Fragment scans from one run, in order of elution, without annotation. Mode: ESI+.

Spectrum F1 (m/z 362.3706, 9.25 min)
91.0578 [9999];
92.0577 [4025];
270.3190 [2437]

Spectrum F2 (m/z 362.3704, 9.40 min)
91.0082 [1247];
92.0225 [534];
268.2896 [3498];
269.2862 [9999];
270.2779 [550]

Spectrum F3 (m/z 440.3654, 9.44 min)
171.0737 [347];
226.2097 [312];
266.2828 [387];
301.3572 [376];
308.3086 [435];
311.1060 [413];
313.3247 [317];
329.1990 [394];
336.3055 [677];
339.3082 [323];
341.3504 [323];
355.3082 [860];
357.3210 [402];
373.2401 [473];
375.6750 [572];
380.2726 [747];
383.2898 [597];
386.2052 [310];
395.3978 [579];
404.3884 [385];
408.3798 [1210];
421.2887 [2313];
422.3716 [9999];
423.2535 [2822]

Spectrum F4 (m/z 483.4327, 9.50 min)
155.0120 [524];
216.0646 [449];
235.2225 [303];
284.1684 [428];
311.3182 [454];
341.3057 [1189];
342.3100 [9999]

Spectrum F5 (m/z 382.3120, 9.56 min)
91.0727 [485];
105.1028 [710];
126.1047 [1058];
183.1846 [553];
214.2409 [552];
227.9642 [994];
235.0962 [632];
240.1148 [1562];
255.2978 [1238];
257.2987 [1665];
281.8300 [485];
297.2121 [680];
299.1968 [1529];
300.3497 [6869];
301.1926 [899];
305.0374 [1184];
308.3815 [578];
320.2763 [581];
322.1832 [4321];
323.3001 [1900];
324.1835 [781];
335.2175 [1966];
350.2457 [1517];
351.3593 [1019];
363.3445 [4206];
364.4090 [9999];
365.3727 [2138];
367.3764 [720]

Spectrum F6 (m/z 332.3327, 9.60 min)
105.0752 [1924];
119.1418 [1748];
214.1349 [3901];
216.1717 [1865];
232.0974 [3776];
249.2836 [4553];
255.0522 [6825];
261.2930 [1788];
269.3149 [9999];
271.2435 [4304];
272.9897 [8593];
285.2863 [2649];
290.3527 [5864];
297.3385 [6996];
304.6713 [1446]

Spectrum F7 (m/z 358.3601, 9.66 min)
88.0996 [599];
106.0193 [547];
116.0826 [610];
208.2615 [301];
266.2797 [9762];
268.2076 [569];
274.1872 [575];
285.1898 [454];
296.3534 [1038];
330.2502 [438];
338.2565 [302];
339.3742 [9999];
340.3554 [1811]

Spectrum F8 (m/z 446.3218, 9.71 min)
268.2649 [9999];
311.3073 [1166];
446.3220 [3515]

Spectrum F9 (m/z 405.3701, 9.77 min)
107.1024 [604];
133.0969 [5165];
166.9986 [1073];
177.2118 [3186];
195.1388 [9999];
203.1765 [631];
235.2606 [552];
254.1928 [837];
261.1310 [840];
287.0924 [949];
296.1966 [574];
299.2365 [2822];
299.9148 [598];
306.2083 [573];
311.1827 [646];
322.8432 [1714];
327.2305 [9501];
331.2252 [1144];
335.2560 [1247];
345.2917 [700];
347.2156 [2798];
352.3337 [518];
363.3768 [2087];
373.3867 [2466];
375.8928 [1621];
387.3401 [4355];
388.4444 [1123];
389.3640 [2121]

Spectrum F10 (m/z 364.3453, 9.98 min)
253.2755 [674];
254.3123 [2492];
271.3317 [2636];
272.2788 [9999];
289.3292 [656];
290.2826 [7050];
345.3509 [1544];
346.3198 [5746]

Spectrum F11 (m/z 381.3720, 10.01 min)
92.9594 [8421];
162.1738 [8124];
205.9571 [9999];
305.1078 [8507];
309.2309 [8991];
324.0043 [8835];
334.7884 [9265];
339.7071 [9569];
364.1928 [9483];
371.6826 [8874]

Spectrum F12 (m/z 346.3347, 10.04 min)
83.0942 [350];
96.1135 [343];
99.1282 [388];
111.0970 [456];
121.0873 [1012];
129.1588 [331];
149.1867 [348];
150.1670 [322];
158.1579 [306];
253.3174 [1420];
254.3173 [3823];
270.3256 [503];
271.3354 [3056];
272.3370 [9999];
290.3400 [1483]

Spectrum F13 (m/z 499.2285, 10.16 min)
108.9044 [3983];
108.9674 [4296];
152.8652 [4807];
156.1395 [9999];
178.8786 [4390];
252.1208 [3911];
310.2545 [4201];
356.3475 [4041]

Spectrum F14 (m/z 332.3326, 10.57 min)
72.1065 [356];
77.0703 [305];
81.0654 [326];
90.9993 [2583];
134.0875 [438];
136.0884 [611];
190.1625 [387];
210.7568 [426];
240.2853 [9999];
269.2802 [308];
270.3273 [909];
273.1322 [310];
287.2916 [322];
290.2388 [319];
296.1500 [528];
315.3432 [780]

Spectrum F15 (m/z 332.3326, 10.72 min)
91.0752 [9999];
102.0449 [1226];
105.0543 [710];
105.9953 [1347];
109.0629 [508];
132.1609 [569];
136.0839 [1743];
145.0791 [906];
180.1337 [926];
186.1387 [604];
191.1575 [3311];
203.1834 [922];
218.1162 [1631];
219.1950 [1505];
237.1046 [1446];
239.1982 [1036];
247.1514 [1984];
250.1589 [939];
270.2572 [3103];
271.9376 [790];
276.0413 [3656];
288.2779 [1529];
290.1677 [2098];
296.3460 [1942];
297.0219 [1126];
300.1531 [698];
314.3361 [4347];
317.3194 [885]

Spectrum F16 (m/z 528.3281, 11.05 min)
131.0223 [1560];
197.0901 [624];
209.0942 [1844];
225.1103 [1092];
251.1902 [1038];
301.1439 [983];
329.2467 [561];
355.4372 [308];
378.0807 [335];
384.4543 [396];
392.9411 [1640];
405.2455 [1573];
509.4734 [603];
519.0448 [9999];
519.9373 [854]

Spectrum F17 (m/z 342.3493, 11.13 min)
133.1012 [5946];
138.9482 [5526];
238.7897 [5918];
283.2677 [9999];
286.8644 [5595];
288.6858 [6705];
300.3268 [9550];
306.7057 [5628];
309.7608 [5583]

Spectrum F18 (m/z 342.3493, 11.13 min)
86.0354 [539];
137.0239 [1177];
148.0008 [1067];
149.1897 [418];
151.0782 [680];
164.8445 [2204];
185.0365 [466];
208.2510 [2326];
230.2656 [2553];
272.2279 [995];
282.3345 [8769];
283.1632 [5854];
286.3464 [1506];
296.3364 [9023];
300.2298 [9999];
304.3429 [1098];
307.1978 [5004];
315.3448 [3176];
325.4034 [8407];
327.3414 [519];
328.2897 [2232];
332.9085 [1389]

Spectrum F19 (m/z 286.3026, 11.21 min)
62.0092 [535];
172.1959 [540];
175.1874 [860];
197.2058 [1910];
212.1529 [437];
218.0948 [355];
227.2019 [700];
240.2841 [9999];
241.2656 [7797];
268.3040 [3784]

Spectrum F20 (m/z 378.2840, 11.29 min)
100.1125 [9232];
135.0811 [9999];
378.2854 [2395]

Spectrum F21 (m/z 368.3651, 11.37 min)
92.8637 [766];
128.9556 [1647];
134.1425 [841];
136.1118 [783];
144.9218 [767];
187.1140 [2414];
188.9915 [789];
223.0141 [937];
269.1915 [9999];
310.3072 [1358];
327.0810 [1461]

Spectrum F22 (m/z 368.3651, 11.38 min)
144.0912 [409];
197.1968 [496];
209.0841 [302];
241.2807 [1254];
251.2801 [362];
269.2100 [9999];
286.9755 [569];
308.2865 [386];
309.3008 [1164];
329.1248 [436];
350.2912 [2829];
351.1534 [313]

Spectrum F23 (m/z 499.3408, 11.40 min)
123.0121 [816];
206.2558 [857];
220.1378 [966];
267.2585 [850];
285.7561 [997];
293.2290 [1116];
295.3659 [959];
317.0886 [1014];
327.1628 [800];
331.2921 [760];
332.2818 [3352];
333.3662 [1680];
362.7929 [833];
399.7036 [826];
400.3097 [814];
415.1440 [685];
417.0329 [4802];
428.3379 [980];
430.5126 [744];
439.4341 [3657];
441.3360 [4865];
455.5413 [742];
467.2675 [1090];
480.4486 [1395];
481.4228 [9999];
482.4440 [6542];
487.4471 [1576];
490.1003 [1178]

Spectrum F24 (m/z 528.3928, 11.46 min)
225.1729 [309];
242.9841 [311];
283.2840 [307];
295.2474 [9999];
328.3340 [472];
330.3375 [763];
356.1392 [541];
392.6945 [861];
393.4669 [568];
411.4458 [346];
440.7311 [440];
441.3734 [2345];
445.3216 [1054];
446.3632 [421];
447.7334 [346];
468.8863 [408];
470.3837 [664];
475.9075 [476];
483.5683 [410];
490.1197 [376];
509.5798 [1863];
510.4746 [2883];
511.2653 [2132];
518.8654 [3095];
519.4995 [4416];
520.2957 [480]

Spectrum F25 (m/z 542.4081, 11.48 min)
221.1554 [554];
278.7568 [401];
294.0836 [626];
295.1698 [9999];
307.0648 [729];
325.9256 [420];
329.3132 [379];
376.2115 [657];
385.2710 [755];
441.4224 [539];
442.4343 [402];
460.0484 [708];
461.1652 [727];
469.1196 [774];
475.0144 [359];
482.3565 [815];
484.6823 [2162];
491.6959 [594];
495.0202 [449];
496.4241 [816];
498.1402 [834];
500.4684 [586];
501.0862 [653];
510.4234 [442];
520.4585 [413];
524.2661 [3564];
525.3067 [6005];
530.9700 [903]

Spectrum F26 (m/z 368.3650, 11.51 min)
92.9464 [7998];
117.0811 [9295];
128.9543 [9999];
135.1188 [7733];
138.1829 [9270];
151.9837 [8019];
154.0355 [7895];
163.9780 [7708];
170.0566 [7837];
184.8905 [8189];
233.8350 [7717];
237.8627 [8748];
263.3288 [8003];
277.2333 [8698]

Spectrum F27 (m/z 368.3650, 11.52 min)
77.0844 [610];
86.9900 [808];
123.0928 [1042];
175.1601 [526];
209.1568 [744];
218.1908 [504];
238.2279 [610];
240.2049 [709];
251.0389 [398];
269.2058 [2422];
270.2594 [751];
272.0374 [985];
286.2296 [1595];
289.1378 [511];
294.9148 [437];
296.3271 [757];
308.1217 [696];
309.3781 [4108];
310.3445 [436];
311.0555 [1297];
324.3431 [5224];
325.3584 [753];
327.0789 [3769];
330.2543 [1748];
333.3463 [679];
340.2465 [609];
350.3735 [9999];
351.2998 [5434]

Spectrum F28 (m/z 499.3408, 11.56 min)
108.0369 [8461];
165.0396 [7681];
171.0653 [8446];
191.1259 [9999];
193.9412 [8002];
223.9670 [8163];
238.9232 [7933];
483.9200 [8714]

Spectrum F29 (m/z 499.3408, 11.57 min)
239.1543 [1530];
263.1954 [1453];
297.1709 [2682];
305.2103 [1720];
307.2025 [2030];
330.3701 [2940];
332.3126 [4660];
333.2012 [5901];
351.1237 [2700];
355.3145 [2390];
359.2151 [2836];
369.3604 [1511];
378.3094 [1472];
379.3755 [2517];
400.1471 [4568];
411.3294 [3179];
417.3903 [3521];
439.7679 [2249];
441.4738 [6614];
443.3140 [1845];
454.3820 [2974];
455.3778 [1774];
467.3735 [3061];
468.3485 [3449];
472.5512 [1985];
480.5677 [6365];
481.4303 [9999];
482.4013 [5194]

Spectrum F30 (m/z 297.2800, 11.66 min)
296.1451 [84];
296.2386 [1692];
296.2982 [224];
296.3340 [462];
297.0630 [70];
297.1532 [117];
297.2185 [97];
297.2325 [123];
297.2503 [313];
297.2802 [9999];
297.3327 [78]

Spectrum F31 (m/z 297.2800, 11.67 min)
97.0256 [590];
123.0204 [716];
125.1318 [672];
156.1212 [401];
163.1242 [403];
189.1909 [829];
199.1557 [415];
209.1457 [1016];
225.2572 [357];
233.0841 [693];
261.1873 [1113];
265.2897 [723];
267.2938 [524];
279.1959 [9999]

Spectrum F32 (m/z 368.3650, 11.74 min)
97.1124 [399];
111.0645 [532];
151.1803 [488];
158.9987 [723];
175.0823 [681];
186.0808 [382];
203.1882 [1219];
211.1870 [386];
212.1582 [303];
244.2049 [1677];
259.1279 [1941];
275.1417 [302];
276.3224 [314];
280.2912 [2147];
286.3164 [5292];
289.9421 [686];
294.3045 [321];
305.3398 [1191];
308.3466 [1915];
309.3360 [3376];
325.3064 [789];
327.3534 [541];
333.2795 [1097];
339.9849 [1244];
341.8086 [397];
350.4081 [9999];
351.4248 [3808];
359.1758 [649]

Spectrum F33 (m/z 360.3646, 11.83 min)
91.0932 [799];
122.1342 [404];
149.1717 [917];
179.1687 [632];
203.2027 [377];
217.1649 [465];
241.8545 [824];
247.1572 [306];
264.2943 [1714];
268.3019 [9999];
270.2718 [897];
288.2170 [1153];
300.1486 [485];
302.2080 [699];
316.2110 [698];
324.0331 [588];
341.4214 [7604];
343.2651 [1367]

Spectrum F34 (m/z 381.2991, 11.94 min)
380.2365 [68];
380.3518 [9999];
380.3889 [156];
381.2990 [5634];
381.3541 [2386];
381.3931 [76]

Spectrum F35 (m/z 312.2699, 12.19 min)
167.9943 [534];
199.9659 [168];
269.2695 [102];
283.2845 [85];
312.2707 [9999]

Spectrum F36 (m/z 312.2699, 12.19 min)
69.1001 [539];
81.1080 [745];
109.1246 [605];
112.0701 [618];
136.1385 [925];
154.1696 [493];
168.0801 [601];
192.1085 [855];
195.1785 [537];
200.0849 [944];
208.1674 [634];
221.1743 [588];
227.1781 [391];
234.2895 [870];
239.2987 [501];
240.1745 [785];
241.0764 [1833];
252.2357 [693];
266.2997 [2075];
269.2732 [9999];
270.2437 [938];
276.3321 [1345];
280.3479 [460];
282.3354 [4231];
294.3165 [4594];
295.3683 [3374];
298.2932 [804];
306.2042 [814]

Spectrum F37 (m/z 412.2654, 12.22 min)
113.1537 [2099];
129.1182 [1266];
145.1515 [6469];
152.1804 [987];
190.2087 [815];
223.2150 [1799];
251.3114 [1119];
269.1949 [3325];
272.3070 [2302];
286.2518 [850];
288.1982 [695];
323.8639 [1330];
329.2931 [1507];
330.3466 [9999];
334.2535 [1593];
344.2130 [1739];
350.2182 [842];
354.4117 [1462];
356.3443 [1960];
366.3618 [1970];
370.2122 [1269];
376.2834 [1653];
380.3515 [3337];
384.7349 [1038];
393.4790 [1355];
394.4225 [8046];
395.3884 [6708];
396.2939 [1549]

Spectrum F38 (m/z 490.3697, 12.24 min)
180.9976 [2199];
254.3084 [1914];
312.3815 [1259];
322.2796 [3101];
328.3499 [1408];
342.3222 [3423];
344.1534 [1207];
346.4293 [3595];
356.4393 [9999];
372.1561 [1592];
377.2894 [3480];
378.2097 [1390];
403.4707 [4108];
405.1032 [7186];
407.3499 [3603];
408.7561 [2094];
418.4477 [1838];
423.1857 [1950];
429.8423 [1555];
431.2771 [3928];
432.4460 [6641];
444.4809 [1783];
454.4296 [3003];
458.3799 [2801];
461.3936 [1201];
473.4787 [9040];
478.7862 [5767];
481.5356 [2226]

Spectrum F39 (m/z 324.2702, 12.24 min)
132.1722 [55];
135.0811 [88];
193.0282 [52];
224.9663 [65];
296.3462 [54];
324.2698 [9999]

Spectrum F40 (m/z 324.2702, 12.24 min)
97.0865 [2397];
111.1372 [1661];
125.0615 [1293];
135.0766 [2517];
141.0932 [929];
149.0014 [1756];
162.2109 [1117];
165.0603 [1383];
170.1787 [1205];
200.0524 [2956];
201.1029 [1072];
202.0143 [961];
212.2048 [1064];
214.1040 [958];
227.2509 [1012];
242.3058 [6186];
249.8483 [4057];
253.1917 [2215];
254.2957 [3296];
264.2997 [1329];
266.2087 [1160];
268.0901 [2778];
288.3463 [4494];
292.3557 [1422];
296.3312 [1262];
306.3205 [9999];
307.3586 [3112];
315.9248 [2282]

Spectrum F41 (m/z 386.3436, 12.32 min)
385.2687 [87];
385.3890 [1676];
385.8539 [57];
386.2488 [234];
386.2888 [696];
386.3436 [9999];
386.3970 [1104]

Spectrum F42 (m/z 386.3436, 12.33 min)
94.0892 [1056];
122.1501 [1467];
141.0214 [699];
169.1683 [1367];
214.2116 [702];
219.0379 [752];
228.2527 [723];
232.2740 [895];
240.2420 [1181];
261.2786 [2004];
294.3441 [652];
297.3426 [938];
301.1067 [764];
303.2221 [682];
304.2411 [9999];
311.3633 [1897];
325.4002 [4895];
328.2055 [792];
328.8596 [643];
330.0298 [670];
331.2244 [749];
337.2955 [637];
342.0547 [627];
344.7859 [1428];
361.8669 [698];
368.4009 [3586];
369.3469 [1723];
376.1713 [731]

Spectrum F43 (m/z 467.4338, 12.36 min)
269.2926 [961];
271.1328 [1800];
273.2807 [1070];
295.3096 [1432];
300.2558 [2097];
301.3404 [1586];
302.2179 [1007];
311.3618 [8222];
346.3559 [1402];
347.1196 [1848];
368.2259 [1666];
371.4367 [1237];
380.4632 [1948];
383.3837 [1495];
384.9740 [5361];
385.6740 [1697];
393.3076 [2986];
399.0629 [1140];
404.8380 [2097];
407.4292 [5126];
410.4350 [1311];
420.3844 [1554];
421.3994 [2279];
422.3781 [2046];
425.3782 [3474];
449.4576 [9999];
450.4790 [9008];
458.8999 [3872]

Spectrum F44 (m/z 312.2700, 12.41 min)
95.9592 [830];
98.1101 [477];
101.8684 [544];
111.1153 [345];
135.0910 [622];
136.9280 [1009];
138.0443 [423];
153.1297 [539];
154.1874 [2452];
157.0574 [637];
165.0961 [529];
179.1308 [449];
191.1888 [685];
213.2544 [1297];
214.9980 [315];
219.2697 [440];
222.2011 [2214];
240.7367 [1731];
247.2926 [544];
253.2523 [1286];
261.2741 [433];
269.3175 [9999];
271.1560 [948];
279.2926 [614];
282.2554 [3899];
294.3432 [3740];
295.2963 [2800]

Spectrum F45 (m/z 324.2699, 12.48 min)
122.9666 [52];
135.0816 [58];
253.2667 [51];
253.9271 [52];
274.9508 [54];
298.2674 [50];
324.2697 [9999]

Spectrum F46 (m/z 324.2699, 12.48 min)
100.0766 [654];
107.0133 [870];
158.1105 [2451];
184.0944 [411];
186.0465 [3310];
196.1845 [1467];
198.2281 [2776];
209.1815 [1396];
225.2407 [727];
230.2184 [876];
234.1861 [2890];
237.2560 [934];
238.8895 [1131];
242.2663 [1598];
253.2395 [640];
254.2884 [5126];
254.9558 [3000];
292.3307 [408];
306.3633 [9999];
314.2327 [679]

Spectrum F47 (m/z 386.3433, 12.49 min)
235.9305 [50];
304.2669 [61];
386.3430 [9999]

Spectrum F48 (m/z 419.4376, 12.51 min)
393.9427 [59];
419.4377 [9999]

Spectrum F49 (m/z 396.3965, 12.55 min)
126.1147 [5334];
189.7745 [5003];
194.1492 [5253];
202.2311 [5242];
217.2656 [9999];
251.2966 [5591];
305.1127 [5632];
318.8158 [8911];
323.9890 [5808];
327.0482 [6738]

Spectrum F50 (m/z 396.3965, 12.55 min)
157.1729 [983];
183.1617 [1324];
192.2428 [784];
214.1842 [1156];
224.2670 [616];
228.1558 [685];
240.2056 [1915];
263.2507 [2370];
268.3377 [2729];
269.2559 [1127];
300.2421 [630];
308.0198 [1629];
311.1530 [2907];
318.1568 [1290];
324.2944 [1217];
332.7514 [1803];
336.4173 [7856];
337.1839 [703];
338.4053 [1581];
339.1151 [876];
350.3829 [2165];
354.4056 [2099];
358.3855 [1005];
364.0205 [1246];
364.6752 [1318];
378.3130 [9999];
379.2831 [9472];
384.0003 [793]

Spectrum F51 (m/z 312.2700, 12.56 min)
269.2687 [117];
283.2846 [94];
312.2710 [9999]

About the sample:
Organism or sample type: Homo sapiens
MS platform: LTQ Orbitrap Velos
Material: cells
Strain: HEK293T
Time: 48 h
Treatment: GFP plasmid
Project: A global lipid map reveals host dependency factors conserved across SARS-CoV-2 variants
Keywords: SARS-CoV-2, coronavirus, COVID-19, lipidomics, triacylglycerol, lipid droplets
